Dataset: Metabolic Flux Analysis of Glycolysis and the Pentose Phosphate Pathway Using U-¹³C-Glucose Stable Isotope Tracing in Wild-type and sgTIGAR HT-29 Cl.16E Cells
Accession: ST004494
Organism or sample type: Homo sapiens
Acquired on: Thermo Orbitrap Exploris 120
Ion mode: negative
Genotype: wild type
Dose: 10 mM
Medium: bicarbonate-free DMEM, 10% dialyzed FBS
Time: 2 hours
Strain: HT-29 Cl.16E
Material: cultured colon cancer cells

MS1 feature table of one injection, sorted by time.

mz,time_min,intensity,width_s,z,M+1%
98.0248,4.58,2.3e5,5,-,-
111.0473,4.58,2.0e5,2,-,-
749.1553,4.58,1.9e5,3,-,-
203.0866,4.59,1.1e6,4,-,-
309.0681,4.59,7.9e5,5,1,17
727.1732,4.59,5.8e5,3,1,37
833.1377,4.59,2.1e5,3,-,-
559.1221,4.59,8.8e5,3,1,19
249.0468,4.59,8.7e5,5,-,-
805.1315,4.59,3.1e5,2,1,28
391.0710,4.60,9.4e5,5,-,-
641.1252,4.60,7.7e5,3,1,27
473.0741,4.60,7.0e5,5,-,-
145.0589,4.60,5.5e5,1,-,-
723.1283,4.60,5.0e5,3,1,25
663.1071,4.60,3.2e5,2,-,-
333.0917,4.60,2.8e5,4,-,-
205.0175,4.60,2.5e5,4,-,-
146.9659,4.60,1.3e6,1,-,-
331.0500,4.60,6.2e5,5,1,13
555.0772,4.60,6.2e5,3,-,-
499.1011,4.60,5.2e5,4,-,-
637.0803,4.60,4.5e5,3,1,25
581.1040,4.60,3.8e5,4,-,-
413.0530,4.61,8.9e5,5,1,13
719.0835,4.61,3.7e5,4,-,-
137.0357,4.61,2.9e5,6,-,-
829.0929,4.61,2.1e5,2,-,-
495.0561,4.61,5.5e5,3,1,17
743.0446,4.61,3.6e5,3,-,-
825.0482,4.61,2.7e5,3,-,-
659.0624,4.61,2.3e5,2,-,-
661.0415,4.61,2.2e5,3,-,-
683.0232,4.61,1.9e5,3,-,-
577.0593,4.61,4.6e5,3,1,21
116.9725,4.61,2.5e5,2,-,-
143.9915,4.62,4.3e5,2,-,-
221.0307,4.62,3.3e5,4,-,-
280.0286,4.62,1.8e5,4,-,-
283.0286,4.62,2.2e5,5,-,-
260.0234,4.62,1.9e5,2,-,-
469.0292,4.63,1.4e6,4,1,15
551.0324,4.63,1.1e6,4,1,16
656.9966,4.63,7.1e5,3,1,20
821.0030,4.63,3.1e5,3,-,-
672.9704,4.63,1.8e5,3,-,-
143.9915,4.64,5.5e5,2,-,-
574.9934,4.64,5.5e5,4,-,-
85.0043,4.64,5.2e5,4,-,-
116.9286,4.64,5.0e5,3,-,-
194.9059,4.64,1.8e5,3,-,-
633.0354,4.64,7.3e5,4,-,-
738.9998,4.64,5.6e5,3,-,-
410.9873,4.64,4.0e5,4,1,13
492.9905,4.64,3.7e5,3,1,14
509.0217,4.64,3.6e5,3,-,-
345.0155,4.64,2.9e5,4,-,-
715.0384,4.64,2.8e5,4,-,-
427.0186,4.64,2.5e5,3,-,-
99.0064,4.64,1.8e5,5,-,-
116.9725,4.65,3.3e5,2,-,-
113.0355,4.65,2.9e5,2,-,-
74.0248,4.66,1.7e6,1,-,-
201.0255,4.66,1.2e6,4,-,-
85.0043,4.66,5.1e5,10,-,-
172.9579,4.66,4.1e5,4,-,-
196.9943,4.66,3.2e5,5,-,-
378.1518,4.66,1.9e5,4,-,-
239.0398,4.66,1.7e6,2,1,7
203.0285,4.66,9.0e5,3,-,-
154.9474,4.66,6.1e5,5,-,-
91.0505,4.66,4.3e5,7,-,-
133.0525,4.66,3.4e5,1,-,-
832.9817,4.66,1.9e5,2,-,-
139.0434,4.66,1.8e5,3,-,-
119.0170,4.66,4.9e5,4,-,-
75.0088,4.66,4.0e5,5,-,-
89.0244,4.67,8.4e5,15,1,4
132.0496,4.67,8.1e5,1,-,-
137.0357,4.67,5.3e5,3,-,-
322.1133,4.67,5.3e5,2,1,17
70.0298,4.67,5.2e5,1,-,-
481.0082,4.67,4.5e5,3,-,-
93.0458,4.67,4.0e5,4,-,-
563.0111,4.67,3.9e5,3,1,19
644.1290,4.67,3.4e5,2,1,26
645.0143,4.67,3.3e5,2,1,15
168.0430,4.67,2.8e5,1,-,-
136.0517,4.67,2.4e5,3,-,-
832.0967,4.67,2.1e5,2,-,-
164.0387,4.67,1.8e5,3,-,-
135.0299,4.67,9.0e5,3,1,6
72.0091,4.67,6.6e5,1,-,-
170.0572,4.67,6.2e5,2,-,-
562.1259,4.67,5.6e5,3,1,21
198.0132,4.67,4.7e5,2,-,-
286.1021,4.67,4.5e5,2,-,-
399.0050,4.67,3.4e5,3,1,10
402.1646,4.67,2.4e5,2,-,-
295.1025,4.67,2.1e5,2,-,-
